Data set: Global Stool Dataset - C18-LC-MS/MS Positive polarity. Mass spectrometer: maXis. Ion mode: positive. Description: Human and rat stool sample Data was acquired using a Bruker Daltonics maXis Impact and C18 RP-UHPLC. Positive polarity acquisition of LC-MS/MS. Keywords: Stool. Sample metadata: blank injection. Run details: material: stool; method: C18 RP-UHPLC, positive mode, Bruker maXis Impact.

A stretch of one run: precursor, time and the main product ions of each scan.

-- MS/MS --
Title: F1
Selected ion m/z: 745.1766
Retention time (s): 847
mass int
745.1772 100
737.5079 12
725.8243 10
679.4569 7
612.9115 7
554.3682 9
525.8545 7
525.3560 11
496.8279 11
467.8157 8
467.3060 16
447.2867 11
409.2629 15
390.2562 8
380.2487 11
351.2304 12
215.1423 8
186.1226 11

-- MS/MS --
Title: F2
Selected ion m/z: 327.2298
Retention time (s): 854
mass int
327.2255 100
325.2136 17
310.1500 9
310.0345 6
282.2327 8
281.1884 7
263.0419 7
256.2550 6
252.9976 7
243.8839 8
238.8812 7
230.8936 6
219.8979 7
194.9621 7
158.0366 6
147.1220 8
133.0641 6
102.1120 11

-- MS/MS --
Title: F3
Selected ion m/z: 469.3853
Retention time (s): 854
mass int
469.3840 100
467.5279 8
467.4515 10
467.3575 7
451.2337 8
449.2012 7
414.3802 9
305.1643 11
287.1744 9
261.1433 7
240.2346 9
225.8890 7
196.0989 10
193.0932 7
192.0009 11
162.9951 7
159.1154 10
140.0484 8

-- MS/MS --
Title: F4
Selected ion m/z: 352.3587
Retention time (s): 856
mass int
352.3572 100
350.1825 4
339.1197 4
333.1623 6
325.3240 4
321.0715 4
311.0885 5
285.3029 4
253.1428 4
230.1519 4
173.1000 4
170.1678 5
157.1431 4
156.1415 4
140.1047 4
137.9835 4
109.1053 5
70.9130 4

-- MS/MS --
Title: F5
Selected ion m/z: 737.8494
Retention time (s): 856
mass int
679.4559 33
554.3672 45
525.3517 54
505.3336 83
496.3291 66
467.8144 63
467.3059 83
447.2927 50
438.2869 100
409.7660 38
409.2643 57
389.2498 61
380.2501 41
351.2276 56
233.1761 35
186.1229 57
157.1025 46
117.0921 58

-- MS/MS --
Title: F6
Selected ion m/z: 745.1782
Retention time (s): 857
mass int
745.1771 100
737.4980 7
679.4553 6
554.8755 5
554.3762 5
525.3516 11
505.3327 5
496.8284 5
496.3259 6
467.3085 7
447.2929 5
438.7902 6
438.2870 8
409.2646 8
380.2492 8
351.2270 6
313.2004 5
175.1338 5

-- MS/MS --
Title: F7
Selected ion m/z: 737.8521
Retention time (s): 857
mass int
525.3478 49
505.3387 33
496.8302 37
496.3257 62
467.8123 46
467.3101 100
447.2948 65
438.7893 50
438.2832 66
409.2662 82
389.2531 48
380.2460 73
351.2227 31
233.1738 34
186.1237 56
175.1306 30
157.1022 31
117.0912 30

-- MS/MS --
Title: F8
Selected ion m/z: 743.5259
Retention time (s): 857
mass int
737.5039 38
563.3758 46
525.8583 36
505.3306 35
496.3319 68
467.8085 51
467.3061 100
447.2914 43
438.7903 55
438.2853 69
429.2779 38
409.7695 45
409.2661 52
389.2504 34
380.2434 66
273.1867 46
186.1238 70
157.1035 40

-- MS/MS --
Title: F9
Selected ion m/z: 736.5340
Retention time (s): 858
mass int
679.4579 31
583.3892 43
525.3511 35
505.3351 34
496.3271 64
467.8085 45
467.3080 100
447.2888 48
438.7894 46
438.2870 75
409.7690 37
409.2652 41
389.2504 53
380.2440 65
186.1252 60
175.1342 38
157.1053 33
117.0925 33

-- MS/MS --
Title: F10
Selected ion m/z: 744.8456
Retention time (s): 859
mass int
744.8466 100
737.4962 7
622.4220 6
621.4255 5
525.3514 5
505.3300 5
496.8295 5
467.8130 8
467.3081 10
447.2941 10
438.7886 6
438.2896 12
409.2653 11
389.2524 6
380.7458 5
380.2426 8
331.2068 5
175.1329 6

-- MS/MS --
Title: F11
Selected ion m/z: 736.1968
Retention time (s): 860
mass int
621.4177 41
554.3740 41
525.3505 52
524.3416 37
496.8304 46
496.3275 57
467.3105 100
447.2935 53
438.2895 59
409.7690 37
409.2687 92
389.2551 71
380.2477 57
342.2199 38
186.1262 60
175.1315 56
157.1235 44
117.0914 73

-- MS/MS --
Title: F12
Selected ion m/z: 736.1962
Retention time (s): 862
mass int
583.3893 46
525.3539 54
496.8270 51
496.3299 100
467.3111 62
447.2946 58
438.7890 40
438.2883 65
437.2758 40
409.7677 39
409.2662 53
389.2505 58
380.2457 71
351.2246 52
331.2081 47
186.1260 67
157.1029 60
117.0917 47

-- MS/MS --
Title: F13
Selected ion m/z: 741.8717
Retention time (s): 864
mass int
737.4994 51
679.4581 47
563.3765 60
554.3717 45
525.3512 71
496.8254 47
496.3265 78
467.8088 43
467.3102 100
447.2894 87
438.7890 52
438.2885 94
409.2686 66
389.2523 71
380.2467 73
351.2200 43
186.1248 50
117.0906 62

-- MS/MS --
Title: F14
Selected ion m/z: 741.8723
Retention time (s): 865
mass int
737.5031 54
563.3737 55
554.3666 71
525.3497 96
505.3366 61
496.3311 69
467.8074 72
467.3083 100
447.2925 97
438.7889 63
438.2863 66
409.7733 58
409.2655 61
380.2435 69
313.1986 52
186.1239 51
175.1346 60
117.0904 56

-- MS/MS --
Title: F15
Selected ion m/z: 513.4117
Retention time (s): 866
mass int
513.4108 100
511.3431 10
497.3932 10
495.3915 10
469.3313 10
443.4308 10
421.2016 13
397.2032 10
346.2509 13
345.1607 9
271.1533 10
269.1115 9
256.2657 13
235.1810 12
213.1528 10
205.1158 13
163.1499 10
104.9902 9

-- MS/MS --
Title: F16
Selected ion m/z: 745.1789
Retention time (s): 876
mass int
745.1779 100
737.4999 6
679.4549 5
621.4137 4
583.3939 3
563.3763 4
554.8738 3
554.3665 4
525.3490 4
496.3293 6
467.8052 5
467.3088 9
447.2907 4
438.2884 7
409.2646 7
380.7454 3
380.2465 7
331.2094 3

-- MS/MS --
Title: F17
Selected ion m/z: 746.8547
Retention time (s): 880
mass int
745.1793 100
744.8448 82
409.2664 3

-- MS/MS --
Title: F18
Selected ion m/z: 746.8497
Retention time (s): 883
mass int
745.1790 100
744.8437 90
496.8283 3
496.3290 4
447.2952 4
438.2901 4
409.2610 3
389.2511 4

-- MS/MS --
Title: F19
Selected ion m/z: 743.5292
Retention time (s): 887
mass int
737.5001 57
679.4635 64
583.3949 39
563.3802 41
554.8773 61
554.3755 39
525.8510 37
525.3528 64
496.3305 79
467.3084 52
447.2967 55
438.2897 100
409.7683 43
409.2665 70
380.2477 63
351.2254 36
186.1238 40
117.0925 36

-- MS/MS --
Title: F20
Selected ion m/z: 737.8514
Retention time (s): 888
mass int
554.3696 47
525.3513 65
505.3319 63
496.3301 81
467.8071 82
467.3072 87
466.3020 47
447.2965 53
438.7902 76
438.2856 100
409.7640 50
409.2699 79
389.2505 55
380.2481 45
371.2384 60
186.1268 54
157.1016 52
117.0911 65

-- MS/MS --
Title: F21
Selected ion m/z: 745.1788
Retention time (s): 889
mass int
745.1787 100
737.5047 4
679.4601 4
563.3741 5
554.3664 3
525.3493 4
505.3354 4
496.8351 3
496.3294 3
467.8105 5
467.3092 4
447.2961 5
438.7935 4
438.2860 6
409.2676 4
389.2509 3
351.2272 3
175.1332 3

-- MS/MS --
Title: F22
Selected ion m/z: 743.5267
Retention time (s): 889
mass int
737.4992 59
679.4646 64
621.4189 35
563.3771 36
554.3671 42
525.8550 36
505.3363 39
496.3285 44
467.3066 100
447.2932 82
438.7948 55
438.2881 72
409.2654 51
389.2555 60
380.2466 95
371.2374 36
215.1492 34
117.0915 41

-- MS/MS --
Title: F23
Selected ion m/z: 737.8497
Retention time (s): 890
mass int
554.3667 49
525.3525 77
505.3347 62
496.3308 99
467.8116 100
467.3113 80
447.2932 97
438.7873 80
438.2869 98
429.2860 53
409.7670 46
409.2658 77
389.2498 51
380.2475 80
351.2186 50
331.2071 52
186.1240 49
117.0901 59

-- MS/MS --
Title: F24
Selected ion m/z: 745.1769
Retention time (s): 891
mass int
745.1769 100
737.4981 2
679.4608 3
563.3787 2
554.3715 4
525.3519 3
505.3354 4
496.8269 4
496.3236 4
467.3058 4
447.2966 3
438.2816 4
409.7663 4
409.2639 5
389.2529 3
380.2418 3
351.2250 3
313.2007 3

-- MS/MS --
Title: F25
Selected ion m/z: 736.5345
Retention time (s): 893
mass int
612.4180 50
583.8892 48
583.3914 55
505.3376 49
496.8320 51
496.3283 54
467.8086 74
467.3059 80
438.7899 60
438.2833 84
410.2699 50
409.2665 62
389.2521 64
380.2434 100
313.2029 63
186.1232 72
175.1340 59
157.1055 50

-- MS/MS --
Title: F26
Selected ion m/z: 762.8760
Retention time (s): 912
mass int
612.4189 52
554.8851 49
554.3652 100
525.3325 49
496.3221 91
467.7952 37
467.2991 65
447.2940 65
438.7802 37
438.2863 41
409.2803 42
389.2511 69
380.2466 87
351.2275 38
342.2200 56
313.6955 43
186.1252 42
157.0959 38

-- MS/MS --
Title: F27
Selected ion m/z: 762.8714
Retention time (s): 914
mass int
761.2214 36
679.4655 38
677.4286 37
633.9282 33
612.4257 33
563.3578 48
554.3666 69
525.8441 41
496.3640 35
496.3192 84
467.8080 55
467.3036 100
438.2921 70
409.2637 33
389.2563 54
342.2228 58
313.1915 35
117.0967 40

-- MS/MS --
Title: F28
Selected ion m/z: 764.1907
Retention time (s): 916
mass int
764.1881 100
612.3983 9
583.3997 8
555.3727 7
525.8306 7
525.3488 9
496.3312 7
467.8083 8
467.3157 17
447.2861 12
438.7809 9
429.2867 8
409.7698 7
409.2604 7
389.2509 10
380.2412 8
233.1760 9
175.1327 12

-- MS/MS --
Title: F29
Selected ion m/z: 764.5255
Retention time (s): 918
mass int
764.5262 100
744.8594 8
737.4904 7
670.4456 6
621.4181 7
612.4010 6
554.3704 6
467.8080 6
467.3078 9
447.2904 13
438.2805 13
409.7730 8
409.2719 7
390.2440 5
351.7242 6
244.1669 6
175.1342 6
157.1205 11

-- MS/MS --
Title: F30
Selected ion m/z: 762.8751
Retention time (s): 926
mass int
679.4597 53
563.3679 82
555.3729 50
496.8106 56
496.3299 100
467.8151 61
447.2910 52
438.7908 78
438.2862 62
409.2645 66
389.2522 53
380.2509 74
371.2425 52
351.2297 51
302.1992 84
273.1925 54
273.1653 50
233.1755 53

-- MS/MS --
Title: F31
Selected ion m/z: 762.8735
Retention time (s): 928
mass int
737.5094 36
621.4136 48
583.3915 39
563.3702 38
555.3814 38
554.3663 38
525.3450 95
505.3315 45
496.3193 54
467.3110 100
447.2942 65
438.7933 57
438.2822 72
409.2682 38
380.2447 56
313.1982 37
244.1694 40
117.0957 37

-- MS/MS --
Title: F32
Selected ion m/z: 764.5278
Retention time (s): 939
mass int
764.5248 100
737.5051 2
641.4480 3
563.3719 2
554.3746 2
525.8442 2
525.3672 2
505.3307 2
496.8408 2
496.3283 4
467.8034 2
467.3053 3
447.2983 3
438.2873 4
409.2700 4
389.2492 4
380.2443 3
351.7322 2

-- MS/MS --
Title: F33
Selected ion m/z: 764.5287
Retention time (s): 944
mass int
764.5264 100
737.4968 3
679.4660 3
603.9059 2
603.4064 3
583.3886 5
525.3521 4
496.8287 2
496.3242 4
467.3115 5
447.2896 2
438.2902 4
410.2655 2
409.2682 5
389.2481 2
380.2455 6
372.2449 2
247.8328 2

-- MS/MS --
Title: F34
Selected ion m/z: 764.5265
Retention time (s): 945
mass int
764.5287 100
737.5054 3
679.4509 2
640.4430 2
621.4183 3
564.3724 2
554.3623 4
525.3458 3
496.3301 5
467.3150 3
447.2900 3
438.2837 6
409.2653 3
389.2489 3
371.2558 2
351.2279 3
244.1623 2
186.1267 2

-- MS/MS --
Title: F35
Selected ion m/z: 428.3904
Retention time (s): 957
mass int
428.3874 100
426.3609 7
426.2829 7
425.3587 8
413.3429 9
364.9796 8
273.0711 9
255.2342 12
245.1733 11
188.1039 18
177.1692 11
167.9939 9
158.9547 9
151.0730 11
147.0759 11
136.0823 9
111.0552 6
106.0662 10

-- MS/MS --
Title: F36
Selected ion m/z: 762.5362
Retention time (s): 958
mass int
679.4722 52
621.4158 58
525.3464 52
505.3387 59
496.8296 46
496.3333 45
487.3290 51
467.8113 56
467.3039 66
447.2954 56
438.2882 68
409.7636 49
409.2693 73
389.2548 59
380.7513 100
351.2288 58
244.1651 52
215.1408 48

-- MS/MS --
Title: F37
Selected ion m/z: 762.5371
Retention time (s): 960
mass int
737.4916 60
621.4135 46
583.3863 46
525.8550 63
525.3491 59
505.3344 53
496.8313 43
496.3281 45
467.8098 100
467.3100 75
438.2871 57
409.7731 57
409.2693 58
389.2502 55
380.2450 44
371.2293 45
351.2279 54
215.1481 46

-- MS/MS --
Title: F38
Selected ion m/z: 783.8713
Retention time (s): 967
mass int
783.8770 100
775.7802 12
765.1973 21
764.9259 13
764.8532 27
764.5195 61
764.4280 15
764.1938 65
759.4844 14
526.3647 13
496.3156 12
467.3143 21
466.2986 12
447.2850 14
409.2689 13
380.2498 13
371.2492 15
329.2071 15

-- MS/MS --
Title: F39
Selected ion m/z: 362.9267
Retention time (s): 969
mass int
361.3547 11
361.1447 17
325.2091 14
322.1836 18
319.1474 12
273.0121 9
264.1324 9
227.0014 13
226.9548 54
204.1233 12
179.1459 10
176.1442 9
171.1414 13
159.9764 9
158.9642 100
109.0990 11
101.0700 10
90.9738 26

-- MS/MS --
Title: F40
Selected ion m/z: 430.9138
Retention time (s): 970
mass int
428.3245 4
410.0567 4
375.3351 5
336.1642 4
297.1127 4
276.0945 5
268.0683 5
235.0067 4
229.9967 6
228.9595 5
226.9520 68
217.1202 7
179.0099 5
178.1069 5
167.9885 4
158.9638 100
125.0816 5
90.9753 13

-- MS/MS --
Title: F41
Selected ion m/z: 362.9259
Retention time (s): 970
mass int
361.1474 9
278.1427 8
270.7109 9
269.0097 9
258.0326 9
257.1491 9
227.0418 10
226.9506 35
226.2709 10
168.0117 9
161.0742 10
158.9648 100
156.9660 8
150.0606 9
130.0588 10
125.1194 9
119.0840 9
90.9764 17

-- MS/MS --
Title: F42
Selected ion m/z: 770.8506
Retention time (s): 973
mass int
498.8987 5
431.9140 4
430.9134 24
362.9948 3
362.9254 25
301.2097 4
296.8663 3
294.9376 7
227.9571 4
226.9512 100
158.9643 19

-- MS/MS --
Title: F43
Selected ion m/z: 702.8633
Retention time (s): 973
mass int
430.9166 9
363.9274 3
362.9270 21
294.9395 9
227.9550 6
226.9514 100
158.9649 23
90.9757 4

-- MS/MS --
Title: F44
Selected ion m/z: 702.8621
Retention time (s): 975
mass int
702.8600 4
691.3614 4
559.7585 4
438.2923 4
432.8446 5
430.9121 10
370.8854 4
362.9268 10
306.8924 5
296.8683 5
286.0447 4
247.1223 6
227.9582 5
226.9511 100
226.8694 4
180.0834 4
158.9649 36
158.8695 4

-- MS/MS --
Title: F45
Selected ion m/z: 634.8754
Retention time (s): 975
mass int
633.0981 6
632.8203 6
506.2353 6
497.2814 6
362.9249 11
308.8903 6
296.8613 7
287.1453 9
281.2211 6
227.9477 14
226.9515 100
226.8741 6
226.8245 7
216.9270 9
177.1083 6
160.9734 6
158.9650 55
144.0779 7

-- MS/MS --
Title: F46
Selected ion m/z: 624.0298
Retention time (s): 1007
mass int
622.0297 100
558.0159 5
540.0069 11
477.9911 4
475.9951 4
455.9837 4
393.9681 6

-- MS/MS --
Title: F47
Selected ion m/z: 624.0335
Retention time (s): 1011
mass int
622.0286 100
558.0177 5
541.0080 3
540.0068 18
477.9882 6
475.9923 5
455.9888 4
393.9667 3
